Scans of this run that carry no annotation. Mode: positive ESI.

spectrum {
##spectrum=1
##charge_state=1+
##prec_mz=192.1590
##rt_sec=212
#mz	relative abundance
72.0534	4
79.9075	4
98.0969	22
116.1066	4
156.1386	7
174.1492	53
192.1599	100
}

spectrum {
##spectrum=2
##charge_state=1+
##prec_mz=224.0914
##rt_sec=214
#mz	relative abundance
60.0455	13
69.0341	1
72.0453	16
80.8984	1
88.0402	6
90.0558	3
107.0498	18
119.0497	1
120.0450	1
122.0605	7
133.0652	1
138.0559	1
148.0760	1
160.0760	1
161.0603	5
165.0545	2
176.0719	1
178.0867	4
188.0711	2
194.0419	1
206.0820	3
224.0922	100
}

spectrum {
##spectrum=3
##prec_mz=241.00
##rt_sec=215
#mz	relative abundance
60.0455	23
84.9189	3
107.0496	4
213.9933	30
221.7695	3
223.9776	15
232.0026	20
241.0040	100
}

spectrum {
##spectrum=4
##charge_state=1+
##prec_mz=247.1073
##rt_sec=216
#mz	relative abundance
75.0343	5
86.0973	10
110.8932	5
203.0824	59
247.1082	100
}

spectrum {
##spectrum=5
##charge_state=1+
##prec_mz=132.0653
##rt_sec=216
#mz	relative abundance
58.0663	3
60.0454	100
72.0453	8
73.0293	13
84.0452	3
85.0291	4
86.0608	4
86.0970	3
91.0550	2
114.0556	10
132.0658	26
}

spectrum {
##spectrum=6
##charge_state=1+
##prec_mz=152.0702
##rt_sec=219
#mz	relative abundance
58.0661	18
59.0740	26
89.0604	4
91.0553	2
106.0667	2
109.0523	3
134.0605	100
135.0552	3
135.0641	3
152.0708	82
}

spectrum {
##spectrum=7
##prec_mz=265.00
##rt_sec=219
#mz	relative abundance
72.0816	3
120.0813	7
223.9773	35
241.9881	100
256.0038	28
265.0039	86
}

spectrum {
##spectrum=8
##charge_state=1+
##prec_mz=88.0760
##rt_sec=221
#mz	relative abundance
69.9933	12
70.0661	27
70.9966	1
72.0454	3
88.0765	100
}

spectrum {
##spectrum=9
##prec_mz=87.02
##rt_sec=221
#mz	relative abundance
69.9933	100
70.0660	24
87.0197	44
}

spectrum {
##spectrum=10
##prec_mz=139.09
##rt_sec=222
#mz	relative abundance
93.0454	4
95.0611	3
121.0401	100
121.0764	6
122.0436	4
139.0869	21
}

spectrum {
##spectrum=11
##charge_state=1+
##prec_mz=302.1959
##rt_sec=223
#mz	relative abundance
62.0612	7
102.0920	100
103.0951	2
123.1174	22
128.1072	2
302.1967	47
}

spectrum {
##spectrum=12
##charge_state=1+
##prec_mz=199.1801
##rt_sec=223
#mz	relative abundance
58.9007	2
65.0585	3
69.0708	21
72.0818	3
74.0974	100
100.0766	30
111.1176	16
199.1814	43
}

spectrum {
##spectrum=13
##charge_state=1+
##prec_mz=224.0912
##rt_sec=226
#mz	relative abundance
60.0454	14
72.0454	18
88.0401	6
90.0558	3
107.0499	21
119.0499	2
120.0449	1
121.0288	1
122.0607	10
133.0649	1
145.1389	1
160.0759	3
161.0600	7
165.0550	1
178.0869	3
188.0711	1
206.0820	5
224.0922	100
}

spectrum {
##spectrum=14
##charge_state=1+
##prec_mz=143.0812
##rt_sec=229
#mz	relative abundance
60.0454	13
70.0659	4
74.0686	2
81.0456	31
83.0865	4
84.0452	4
98.0609	14
99.0560	3
125.0714	100
143.0819	79
}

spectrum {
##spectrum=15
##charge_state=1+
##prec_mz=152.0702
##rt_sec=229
#mz	relative abundance
58.0662	20
59.0739	14
79.0555	3
89.0605	5
107.0860	3
110.0358	3
134.0605	100
152.0713	69
}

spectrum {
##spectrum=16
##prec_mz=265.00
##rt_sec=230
#mz	relative abundance
196.9668	3
223.9774	34
241.9880	100
256.0038	27
}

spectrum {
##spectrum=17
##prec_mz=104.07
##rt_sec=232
#mz	relative abundance
60.0818	6
61.0407	100
62.9301	6
}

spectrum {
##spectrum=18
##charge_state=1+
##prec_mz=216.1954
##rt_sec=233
#mz	relative abundance
76.0766	29
85.0656	2
116.1075	44
117.1109	2
123.1172	2
160.1338	2
216.1963	100
}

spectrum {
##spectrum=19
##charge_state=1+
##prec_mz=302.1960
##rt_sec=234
#mz	relative abundance
62.0610	7
81.0706	3
102.0920	100
103.0955	2
123.1173	24
128.1075	2
302.1966	45
}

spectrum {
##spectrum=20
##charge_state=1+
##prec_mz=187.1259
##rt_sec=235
#mz	relative abundance
55.0553	3
71.0502	3
81.0348	4
83.0863	13
85.0289	4
88.0224	100
109.0289	5
124.0379	3
128.0712	4
142.0692	5
142.0868	36
187.1267	49
}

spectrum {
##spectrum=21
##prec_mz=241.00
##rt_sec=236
#mz	relative abundance
58.8933	6
60.0453	10
162.8412	7
177.2155	8
213.9929	100
223.9777	54
232.0039	72
}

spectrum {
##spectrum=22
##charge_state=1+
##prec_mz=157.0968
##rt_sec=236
#mz	relative abundance
58.0662	8
70.8982	4
81.0455	80
95.0612	28
98.0606	5
107.0612	47
109.0768	21
125.0713	89
139.0868	100
157.0975	79
}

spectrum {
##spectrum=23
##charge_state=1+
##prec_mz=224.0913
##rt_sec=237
#mz	relative abundance
60.0454	11
60.9259	1
72.0452	10
88.0400	3
107.0499	14
120.0448	2
122.0606	9
161.0599	10
165.0549	6
178.0860	2
206.0820	3
224.0922	100
}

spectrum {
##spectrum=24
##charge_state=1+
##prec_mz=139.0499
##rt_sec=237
#mz	relative abundance
83.0864	3
93.0456	4
95.0612	4
121.0402	100
122.0436	4
139.0505	30
}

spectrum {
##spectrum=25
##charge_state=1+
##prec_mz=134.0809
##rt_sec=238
#mz	relative abundance
56.0506	22
74.0610	100
79.0550	2
88.0401	5
98.0973	4
102.0556	2
106.0658	2
134.0816	13
}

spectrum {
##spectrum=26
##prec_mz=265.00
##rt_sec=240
#mz	relative abundance
223.9773	38
241.9880	100
256.0035	28
265.0040	78
}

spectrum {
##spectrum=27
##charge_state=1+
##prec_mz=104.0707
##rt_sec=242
#mz	relative abundance
53.0398	6
61.0117	14
61.0407	100
62.9301	8
104.0713	9
}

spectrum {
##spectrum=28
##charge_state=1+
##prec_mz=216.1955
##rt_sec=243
#mz	relative abundance
76.0766	28
85.0657	1
116.1076	44
123.1174	2
160.1339	2
216.1964	100
}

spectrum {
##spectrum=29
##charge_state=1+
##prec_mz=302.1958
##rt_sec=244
#mz	relative abundance
62.0611	6
81.0706	3
102.0920	100
103.0953	2
123.1173	23
128.1073	3
302.1968	42
}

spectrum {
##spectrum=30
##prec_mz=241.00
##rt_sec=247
#mz	relative abundance
60.0454	3
62.0443	2
94.8697	2
134.8298	2
213.9929	21
223.9766	14
232.0038	19
241.0038	100
}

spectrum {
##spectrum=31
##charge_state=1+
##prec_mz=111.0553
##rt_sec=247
#mz	relative abundance
55.0552	2
56.0506	1
69.0708	8
82.0534	31
83.0613	44
111.0559	100
}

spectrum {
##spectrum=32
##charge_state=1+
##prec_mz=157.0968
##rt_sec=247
#mz	relative abundance
58.0662	7
59.9647	3
81.0456	98
83.0613	5
95.0612	28
96.0452	8
97.0343	4
101.0411	7
107.0610	5
109.0768	20
111.0563	6
115.1232	4
125.0715	100
126.0752	4
126.0914	4
127.0505	8
139.0503	33
139.0871	35
157.0976	87
}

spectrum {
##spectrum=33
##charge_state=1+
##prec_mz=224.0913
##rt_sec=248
#mz	relative abundance
60.0454	14
72.0453	18
72.0554	3
88.0398	5
103.0393	4
107.0496	9
122.0604	13
133.0656	4
161.0596	4
167.0051	4
224.0920	100
}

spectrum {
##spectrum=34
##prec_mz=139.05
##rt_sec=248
#mz	relative abundance
55.0553	4
56.0504	4
57.0457	4
64.9516	3
68.0504	3
69.0712	3
74.9183	4
76.0447	3
83.0613	6
83.0864	13
84.0454	3
93.0451	5
94.0295	46
94.0658	5
95.0613	4
111.0560	52
111.0812	4
112.0400	22
121.0402	100
121.0768	3
139.0506	88
}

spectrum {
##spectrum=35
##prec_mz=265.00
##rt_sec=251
#mz	relative abundance
72.0815	4
223.9774	34
241.9879	100
256.0034	28
265.0039	85
}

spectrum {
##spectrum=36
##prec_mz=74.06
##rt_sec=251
#mz	relative abundance
56.0506	100
74.0610	16
}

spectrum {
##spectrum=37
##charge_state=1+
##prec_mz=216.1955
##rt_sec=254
#mz	relative abundance
76.0766	26
85.0657	2
116.1076	43
123.1176	2
216.1964	100
}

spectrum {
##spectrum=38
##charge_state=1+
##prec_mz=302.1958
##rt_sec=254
#mz	relative abundance
62.0611	8
102.0920	100
103.0954	3
123.1174	24
302.1968	53
}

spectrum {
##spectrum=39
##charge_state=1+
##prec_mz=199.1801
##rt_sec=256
#mz	relative abundance
69.0708	16
72.0453	4
72.0816	4
74.0974	100
86.0973	4
100.0763	30
111.1175	18
199.1811	28
}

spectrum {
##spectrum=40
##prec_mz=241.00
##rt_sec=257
#mz	relative abundance
161.8144	2
213.9933	24
223.9771	9
232.0040	25
241.0039	100
}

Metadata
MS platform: Q Exactive
Preparation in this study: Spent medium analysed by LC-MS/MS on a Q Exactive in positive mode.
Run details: run type: medium control; material: spent medium; method: Q Exactive, positive mode, LC-MS/MS; treatment: no bacteria (control)
Study: Avena isolates exudates uptake
